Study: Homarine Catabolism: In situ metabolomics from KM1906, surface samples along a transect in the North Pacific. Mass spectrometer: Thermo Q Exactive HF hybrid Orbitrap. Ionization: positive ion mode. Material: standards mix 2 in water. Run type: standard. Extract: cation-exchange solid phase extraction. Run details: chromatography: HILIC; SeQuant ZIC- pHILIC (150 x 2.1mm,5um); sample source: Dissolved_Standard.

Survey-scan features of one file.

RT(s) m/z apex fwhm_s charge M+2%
597 531.190 7.1e4 16 - -
597 108.012 6.7e4 19 - -
597 219.087 6.3e4 14 - -
597 278.160 6.1e4 9 - -
597 271.275 5.4e4 33 - -
597 84.064 5.2e4 21 - -
597 121.570 5.1e4 14 - -
597 160.061 4.8e4 9 - -
597 112.076 4.7e4 24 - -
597 360.181 4.1e4 95 - -
597 77.039 2.9e4 8 - -
598 163.076 1.2e5 504 - -
598 262.120 9.1e4 17 - -
598 227.248 7.1e4 8 - -
598 197.140 6.6e4 16 - -
598 550.119 6.1e4 10 - -
598 294.067 5.9e4 14 - -
598 153.066 5.3e4 12 - -
598 129.066 3.9e4 95 - -
598 123.921 3.5e4 6 - -
598 380.122 9.0e4 15 - -
598 97.029 8.9e4 19 - -
598 244.030 7.6e4 16 - -
598 236.073 5.7e4 64 - -
598 98.061 5.6e4 19 - -
598 424.032 5.4e4 15 - -
598 234.185 4.6e4 31 - -
598 226.108 3.9e4 12 - -
599 93.041 6.6e4 8 - -
599 89.071 5.5e4 11 - -
599 491.110 5.0e4 15 - -
599 191.111 4.6e4 46 - -
599 153.128 4.3e4 26 - -
599 295.062 4.0e4 10 - -
599 174.113 3.5e4 22 - -
599 316.285 3.2e4 30 - -
600 493.052 1.4e5 16 - -
600 236.113 9.4e4 22 - -
600 134.081 8.8e4 18 - -
600 140.038 7.6e4 15 - -
